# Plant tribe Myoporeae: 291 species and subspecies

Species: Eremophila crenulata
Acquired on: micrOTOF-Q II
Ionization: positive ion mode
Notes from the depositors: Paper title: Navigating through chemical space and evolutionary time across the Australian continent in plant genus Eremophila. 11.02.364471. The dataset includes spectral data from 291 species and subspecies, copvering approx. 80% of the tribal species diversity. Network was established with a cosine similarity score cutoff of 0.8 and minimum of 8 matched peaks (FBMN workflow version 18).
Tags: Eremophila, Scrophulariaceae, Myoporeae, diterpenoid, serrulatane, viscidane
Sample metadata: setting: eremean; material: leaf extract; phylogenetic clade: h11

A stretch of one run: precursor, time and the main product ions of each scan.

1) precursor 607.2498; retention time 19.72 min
607.2533 999
575.2784 55
559.2040 79
548.2282 96
547.2350 201
476.2658 54
475.1886 55
313.2500 51
301.1955 87
286.2409 65
271.2050 93
215.1387 51
186.1307 78

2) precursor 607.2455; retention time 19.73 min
607.2488 999
548.3221 46
548.2478 107
547.2391 162
533.3078 50
351.2273 52
271.1974 67
217.1225 52
213.1555 55
207.1307 46
133.1061 62
107.0852 64

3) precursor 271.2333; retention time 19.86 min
215.1778 488
201.1636 218
163.1456 368
161.1330 292
159.1147 268
147.1187 301
145.1019 301
137.1302 320
135.1168 499
123.1213 207
121.1010 320
109.1010 413
107.0850 339
105.0720 227
95.0845 999
93.0697 271
91.0529 320
81.0697 739

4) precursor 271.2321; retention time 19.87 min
215.1765 356
201.1661 203
175.1440 281
163.1506 196
161.1321 318
159.1173 315
147.1148 270
135.1160 375
133.0982 382
123.1162 326
121.1005 351
119.0861 230
109.1013 370
107.0831 375
105.0705 256
95.0852 999
93.0718 221
81.0689 562

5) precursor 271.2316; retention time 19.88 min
215.1775 290
201.1636 282
173.1329 291
161.1307 325
159.1149 418
137.1348 388
135.1159 300
133.1019 450
123.1140 435
121.1012 483
119.0839 344
109.1012 378
107.0844 400
105.0710 398
95.0858 999
93.0700 344
91.0534 331
81.0686 772

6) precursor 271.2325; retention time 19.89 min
215.1777 336
201.1626 375
163.1462 341
161.1297 436
159.1144 371
147.1160 419
145.1003 398
137.1310 480
133.1018 327
123.1173 413
121.1003 532
119.0840 339
109.1013 454
107.0855 481
105.0690 548
95.0857 999
91.0530 394
81.0699 606

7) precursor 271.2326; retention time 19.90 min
215.1787 403
161.1307 307
159.1160 321
147.1152 265
145.1001 299
137.1312 404
135.1162 304
133.0996 337
123.1170 381
121.1015 269
119.0838 259
109.1015 411
107.0847 429
105.0688 439
95.0852 999
93.0703 453
91.0540 421
81.0699 619

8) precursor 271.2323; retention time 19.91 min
215.1791 384
201.1617 292
175.1469 324
161.1309 442
159.1148 454
147.1169 293
137.1308 471
135.1167 365
133.1015 421
123.1166 534
121.1004 310
119.0863 409
109.1011 468
107.0855 459
105.0693 413
95.0853 999
93.0697 391
81.0692 792

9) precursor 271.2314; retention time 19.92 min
215.1779 653
187.1462 321
161.1312 331
159.1163 450
149.1319 347
147.1146 332
145.0995 325
137.1292 498
135.1157 394
123.1158 474
121.1011 410
119.0861 437
109.1026 399
107.0846 640
95.0851 999
93.0689 320
91.0541 356
81.0704 682

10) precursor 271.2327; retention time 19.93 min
215.1781 407
201.1647 423
161.1334 382
159.1161 326
147.1163 349
145.0995 364
137.1332 341
135.1168 412
133.1004 371
123.1150 541
121.1009 400
119.0843 393
109.1016 381
107.0848 558
105.0698 327
95.0841 999
91.0534 446
81.0687 708

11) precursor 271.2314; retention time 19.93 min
215.1772 404
201.1610 376
175.1478 366
163.1480 285
149.1315 277
137.1328 358
135.1156 337
133.1013 292
123.1161 398
121.1012 394
119.0854 329
109.1007 744
107.0854 399
105.0691 434
95.0843 999
93.0697 338
91.0520 345
81.0693 599

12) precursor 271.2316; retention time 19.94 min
201.1629 253
175.1485 226
173.1335 242
159.1160 397
149.1329 229
147.1176 236
145.0997 274
137.1327 410
135.1154 375
133.1004 247
123.1183 327
119.0852 313
109.1010 445
107.0839 256
105.0703 357
95.0842 999
93.0701 297
81.0705 626

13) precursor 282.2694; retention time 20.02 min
128.1099 173
121.1015 207
114.0921 314
111.1159 223
111.0805 283
107.0854 231
100.0744 390
97.1016 679
97.0623 245
95.0847 342
93.0691 285
86.0589 245
85.1000 277
83.0855 834
81.0688 384
71.0840 403
69.0691 999
67.0540 173

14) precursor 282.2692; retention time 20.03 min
135.1170 227
121.1007 192
114.0911 303
111.1177 279
111.0787 216
109.1003 210
107.0853 191
100.0743 331
97.1015 801
97.0636 287
95.0863 324
93.0690 225
86.0599 183
83.0853 871
81.0700 350
71.0854 275
69.0691 999
67.0528 197

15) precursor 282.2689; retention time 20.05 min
125.0958 194
121.0995 290
114.0907 198
111.1189 222
111.0803 276
109.0999 202
107.0864 186
100.0750 442
97.0997 643
97.0644 225
95.0858 265
93.0693 227
85.1007 167
83.0854 999
81.0695 214
71.0845 404
69.0692 729
67.0521 196

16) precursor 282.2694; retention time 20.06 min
149.1310 199
135.1160 432
121.1010 328
114.0907 434
111.1148 206
111.0794 257
107.0840 264
100.0746 409
97.1000 999
97.0656 263
95.0848 428
93.0694 286
86.0582 226
85.1024 222
83.0850 864
81.0692 292
71.0848 290
69.0694 923

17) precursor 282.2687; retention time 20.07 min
135.1136 235
121.0993 341
114.0890 229
111.1164 222
111.0790 282
109.1005 288
107.0840 316
100.0754 299
97.1001 803
97.0638 272
95.0838 529
93.0714 250
86.0595 276
83.0851 999
81.0681 322
71.0840 486
69.0696 966
67.0551 200

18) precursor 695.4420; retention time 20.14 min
359.2300 180
341.2112 143
319.2180 187
317.2052 97
301.2138 500
299.2021 495
281.1891 133
273.2184 195
257.1556 120
255.2085 99
253.1939 457
244.1385 209
243.1391 999
231.1377 101
197.1323 84
189.0927 116
143.0958 86
109.1011 137

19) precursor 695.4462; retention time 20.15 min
359.2202 289
343.2162 77
341.2071 151
319.2290 175
303.1588 101
302.2152 83
301.2136 307
299.1981 545
285.1435 76
281.1880 243
273.2202 169
255.2081 145
254.1953 149
253.1950 223
244.1355 141
243.1352 999
231.1333 101
109.1016 98

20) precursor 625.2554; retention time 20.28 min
607.2318 999
581.3481 429
565.2685 736
539.2455 596
538.2653 753
504.2264 429
295.2262 649
275.1644 517
255.2629 517
211.1678 578
192.1880 587
107.0831 473

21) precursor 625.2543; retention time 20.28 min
625.2629 999
623.4981 48
608.2821 44
607.2555 78
606.5012 41
566.2728 44
565.2365 109
540.3775 39
539.2432 48
538.2552 93
475.2855 41
335.2531 36
274.2517 37
273.2182 39
217.1618 48
161.1332 38
143.0861 36

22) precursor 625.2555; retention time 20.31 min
625.2619 999
609.2773 28
608.2525 40
607.2435 23
589.4606 14
582.2693 16
581.2653 36
567.2559 26
566.3105 25
566.2373 41
565.2335 34
539.2574 31
538.2665 58
537.2285 14
523.2698 18
521.3262 16
149.1327 14
95.0814 18

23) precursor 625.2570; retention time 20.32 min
625.2646 999
608.2578 14
607.3246 15
607.2488 28
582.2788 22
581.3280 22
581.2690 30
567.2427 19
566.3318 18
566.2495 31
565.6055 13
565.2377 49
539.3230 16
539.2542 25
538.2534 59
521.2842 14
507.8029 16
466.2404 15

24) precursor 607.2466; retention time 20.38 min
589.4239 373
588.4359 999
548.2588 316
547.2427 395
427.0727 361
288.2466 350
269.2452 469
261.2155 378
145.1111 277

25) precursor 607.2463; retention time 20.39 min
607.2547 999
605.4719 45
590.4830 45
589.4392 85
588.4410 142
547.2379 53
301.2283 35
281.1739 34
275.1876 37
171.1238 34
135.1116 46

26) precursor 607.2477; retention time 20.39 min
607.2509 999
594.6424 37
589.4443 92
588.5212 39
588.4324 166
548.2391 34
547.2236 56
269.2682 30
106.0678 39

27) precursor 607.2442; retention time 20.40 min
607.2518 999
590.4326 27
589.5042 49
589.4406 118
588.4445 204
548.2462 30
547.2312 38
293.1484 22
270.2387 22
229.2135 28
192.1470 23
159.1329 25
124.1147 28
107.0824 27

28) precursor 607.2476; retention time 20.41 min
607.2503 999
605.5392 19
590.4362 20
589.5416 24
589.4429 122
588.4391 273
548.2602 19
547.2385 40
451.9625 20
325.1523 20
277.1671 20
233.1912 21
200.1590 20
133.1017 21
95.0850 20

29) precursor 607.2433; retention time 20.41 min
590.4183 178
589.4373 622
589.2279 69
588.6205 75
588.4372 999
587.9556 69
579.2637 96
548.2536 127
547.2336 221
520.3152 93
417.2386 69
288.2269 115
269.2908 71
269.2188 76
173.1302 83
147.1142 93
131.0869 72

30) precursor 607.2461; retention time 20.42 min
607.2542 999
605.2822 20
590.4443 49
589.4476 189
588.8410 22
588.4421 399
572.4072 23
548.3892 20
547.2271 89
287.2920 24
273.2623 26
269.2279 20
79.0564 25

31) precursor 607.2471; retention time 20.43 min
607.2505 999
605.4597 17
590.4442 43
589.4576 150
588.4393 382
548.2379 30
547.3066 23
547.2387 68
301.2179 16
287.2315 20
271.2736 15
205.1614 16
137.1453 16

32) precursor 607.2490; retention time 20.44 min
607.2530 999
590.6219 20
590.4411 75
589.4379 267
588.6821 28
588.4398 446
550.5003 18
548.2182 22
547.2305 41
436.5187 16
271.2182 17
245.2030 17
131.0965 16

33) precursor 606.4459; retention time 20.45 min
606.4471 491
591.4500 36
590.4395 82
589.4404 334
588.4399 999
587.3841 35
561.0830 46
549.2538 37
548.2271 40
547.2271 123
546.4826 44
305.2417 34
288.2238 60
245.2340 36

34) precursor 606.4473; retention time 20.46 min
606.4464 589
590.4372 123
589.4335 476
588.4391 999
587.4105 52
579.2626 55
574.4254 48
547.2343 73
289.2003 48
288.2202 45
287.2396 59
175.0933 46

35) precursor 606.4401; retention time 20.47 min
606.4457 554
590.4443 62
589.4460 377
588.4342 999
547.2244 65
530.3880 35
287.2398 37
205.1838 39
109.0990 44

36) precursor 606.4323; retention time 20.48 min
590.4444 80
589.4365 312
588.5462 159
588.4428 999
547.2487 73
533.1463 49
501.2109 48
287.2347 59
273.2075 45
255.2234 62
215.1874 55
182.2016 42

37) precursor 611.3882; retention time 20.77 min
609.5179 96
609.2679 999
593.2363 114
592.2596 163
591.2502 148
575.4089 91
319.2372 95
317.2150 105
302.2187 100
301.2114 190
299.1949 94
275.1574 134
267.2017 100
255.2022 145
229.1627 113
211.1432 144
189.0888 164
185.1341 96

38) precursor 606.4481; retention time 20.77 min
606.4495 508
591.2520 484
590.4249 214
589.4415 431
588.4454 999
550.3586 100
521.2430 107
298.2453 125
294.2213 116
288.2163 94
287.2404 170
269.2402 94
257.2312 98
204.0817 98
131.0884 100
119.0930 130

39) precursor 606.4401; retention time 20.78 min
606.4480 525
591.2682 281
590.5208 90
590.4280 129
589.6074 84
589.4367 478
588.4362 999
547.2303 94
531.2071 83
523.6476 93
287.2458 87
275.2270 70
269.2615 98
175.0678 100
157.1054 84
125.1221 76
119.0811 72
107.0991 70

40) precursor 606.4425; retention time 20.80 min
591.3433 60
591.2491 137
590.5051 72
590.4448 146
589.4359 346
588.4354 999
570.3895 62
547.2524 53
287.2510 75
273.2361 55
175.1055 62
173.1152 76

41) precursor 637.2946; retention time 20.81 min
637.2971 999
619.4269 82
582.2587 216
581.2349 687
538.7130 68
525.1655 66
393.1486 75
319.2207 117
302.2455 92
301.2188 189
289.2145 81
287.2255 84
273.2243 146
271.2134 62
263.1869 69
255.2090 89
253.1628 69
150.1378 65

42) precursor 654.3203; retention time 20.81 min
639.3748 58
639.3025 186
638.3102 485
637.5048 45
637.3025 999
635.5228 52
619.4044 49
614.6337 37
582.2626 101
581.3201 103
581.2328 266
318.2152 39
301.1982 46
299.2097 90
171.0746 43
133.0954 43

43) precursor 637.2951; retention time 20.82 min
637.3020 999
583.2463 84
582.2333 280
581.3955 53
581.2382 692
525.1734 105
393.0858 66
319.2239 92
301.2173 129
300.1973 74
299.2027 50
274.2234 46
273.2212 140
271.2118 46
255.2038 113
163.1468 64
159.1204 50
119.0838 51

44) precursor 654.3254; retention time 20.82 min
639.3098 82
638.5005 34
638.3060 301
637.3060 999
582.2545 59
581.2343 168
301.2224 31
299.1885 39
79.0654 35

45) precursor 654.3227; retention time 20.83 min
639.3126 73
638.3073 407
637.5443 38
637.2994 999
582.2360 61
581.2449 242
301.2081 40

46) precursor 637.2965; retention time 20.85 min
637.3044 999
583.2723 40
582.2360 341
581.5059 38
581.2418 817
525.1829 67
393.0762 112
319.2234 52
302.2216 59
301.2733 31
301.2210 67
299.1994 103
281.1857 53
273.2289 62
189.1038 35
145.1051 34
109.1010 40
95.0820 45

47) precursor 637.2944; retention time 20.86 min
583.2474 52
582.4236 42
582.2488 260
581.2440 999
525.1893 92
450.2017 49
319.2251 103
302.2148 63
301.2132 164
299.1941 69
281.1846 48
274.2238 72
273.2174 72
255.2068 107
251.2122 52
245.2282 71
161.0916 45
109.1003 60

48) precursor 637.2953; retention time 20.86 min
637.2997 999
583.2433 55
582.2431 163
581.2449 647
525.1776 94
393.0861 36
319.2317 66
302.2216 59
301.2133 144
300.2006 42
299.1967 78
281.1847 48
274.2236 43
273.2215 74
255.2125 36
145.1033 38
131.0963 41
109.1002 37

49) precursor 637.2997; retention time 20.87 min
637.2980 999
583.2483 70
582.3087 116
582.2407 161
581.2418 803
525.2653 56
393.0842 74
319.2298 67
317.2104 78
302.2234 61
301.2115 167
300.2048 66
299.1986 118
281.1848 61
274.2245 67
273.2190 108
271.2412 54
255.2060 70

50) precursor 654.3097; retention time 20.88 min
639.3841 42
639.3121 76
638.3085 365
637.5468 33
637.3030 999
621.5579 33
582.2536 78
581.2430 212
468.5550 34
317.2120 36
273.2400 30
255.2014 40
131.0912 33

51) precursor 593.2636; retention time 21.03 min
591.2585 999
533.2468 185
285.2194 185
257.1490 161
161.1614 147
129.0631 177

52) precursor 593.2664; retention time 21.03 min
591.4368 185
591.2578 999
533.2452 176
313.2779 161
275.1568 152
257.1440 404
211.1500 170
185.1227 149

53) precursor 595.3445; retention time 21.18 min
593.2739 999

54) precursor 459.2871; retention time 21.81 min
459.2928 482
432.3035 65
431.3010 112
329.2886 106
329.2311 234
328.2268 999
300.2326 116
130.0686 45
119.0829 60

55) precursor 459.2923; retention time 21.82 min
432.3131 59
431.3769 51
431.2999 137
413.2937 48
330.2813 42
330.2358 57
329.2246 417
328.3836 56
328.2284 999
302.2568 58
300.2290 141
256.2102 43
165.0887 46
69.0683 48

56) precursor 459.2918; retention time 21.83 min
459.2939 323
432.3722 60
432.3112 37
431.3004 90
413.3051 56
329.2302 280
328.2256 999
301.2255 50
300.2210 102
243.1503 36
198.1423 36
145.0995 51

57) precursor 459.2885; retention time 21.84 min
431.3087 97
329.2312 198
328.2263 999
287.1006 40
69.0663 46

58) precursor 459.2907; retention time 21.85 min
432.3039 79
431.3113 83
414.3382 61
330.2498 40
329.2264 201
328.2248 999
300.2358 56

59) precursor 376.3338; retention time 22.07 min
342.3033 298
341.3010 512
292.2028 113
285.2791 156
268.2608 167
267.2689 491
137.1349 187
123.1155 305
113.1384 109
111.1174 239
109.1005 430
99.1155 425
97.1021 284
95.0836 999
85.1008 566
83.0853 360
81.0685 453
71.0851 890

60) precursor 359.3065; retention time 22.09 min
342.3093 92
341.2994 191
285.2720 151
267.2685 354
137.1314 146
127.1463 91
123.1159 113
113.1294 149
111.1156 141
109.1010 460
99.1178 166
97.1008 310
95.0844 921
85.1009 973
83.0858 344
81.0705 378
71.0856 999
67.0535 337

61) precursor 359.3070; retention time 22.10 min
341.3010 214
268.2667 101
267.2603 370
137.1331 118
124.1156 113
111.1149 194
109.1008 590
99.1162 145
97.1002 406
95.0847 855
85.1011 747
83.0852 487
82.0725 146
81.0706 596
72.0882 132
71.0852 999
69.0685 178
67.0529 250

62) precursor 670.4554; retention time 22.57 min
335.2177 192
319.2270 455
318.2118 229
317.2070 723
302.2777 123
302.2202 264
301.2147 999
300.2057 218
299.1997 848
274.2253 97
273.2173 444
255.2045 143
205.0860 92
199.1436 89
189.0878 229
149.0629 98
109.0980 85
105.0675 88

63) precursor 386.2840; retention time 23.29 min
359.3110 325
358.3098 999
255.2429 55
147.0754 49
107.0447 68

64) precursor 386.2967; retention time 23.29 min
360.3258 51
359.3126 304
358.4296 44
358.3081 999
147.0746 59
121.0640 86
98.0918 51
95.0944 51

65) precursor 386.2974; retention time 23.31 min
386.2975 116
360.3096 52
359.3148 327
358.4303 39
358.3085 999
86.0954 43
69.0694 33

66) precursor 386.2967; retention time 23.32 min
359.3134 321
358.3072 999
148.0815 30
107.0494 44

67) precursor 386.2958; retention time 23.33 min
386.2991 123
360.3176 31
359.3151 289
358.3103 999
147.0745 35
100.1160 36

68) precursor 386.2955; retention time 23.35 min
386.3007 116
360.3118 33
359.3110 251
358.3081 999

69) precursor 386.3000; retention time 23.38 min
386.3023 118
359.3134 268
358.3088 999
107.0475 31

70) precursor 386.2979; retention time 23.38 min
386.3032 103
360.3097 34
359.3092 215
358.3083 999
107.0485 34
86.0977 42

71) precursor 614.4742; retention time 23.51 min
596.5469 445
595.4837 999
337.2799 422
335.2595 839
333.2446 519
317.2711 462
283.2098 405
277.2601 502
277.2179 731
261.2598 525
261.2167 457
258.1105 405
255.2169 440
189.1592 405
175.1415 480
149.1292 417
109.1029 525
95.0853 445

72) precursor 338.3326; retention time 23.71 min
135.1153 304
128.1062 177
125.1317 168
121.1033 211
114.0911 386
111.1155 230
111.0817 263
107.0867 179
100.0744 359
97.0993 672
97.0656 208
95.0850 449
86.0592 220
85.0984 299
83.0847 999
81.0679 480
71.0847 327
69.0691 782

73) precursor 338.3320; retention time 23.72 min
149.1309 209
135.1148 304
125.0971 241
121.1002 245
114.0890 439
111.1153 525
111.0801 314
109.1014 246
107.0842 224
100.0749 333
97.0996 722
97.0634 258
95.0849 359
85.1006 207
83.0846 999
81.0685 459
71.0847 418
69.0699 641

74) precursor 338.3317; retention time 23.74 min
149.1310 282
135.1156 321
128.1060 245
121.1005 304
114.0904 486
111.1159 399
111.0799 317
109.1007 325
107.0846 245
100.0758 306
97.1006 973
97.0642 269
95.0853 491
85.1008 277
83.0847 999
81.0692 403
71.0848 418
69.0691 971
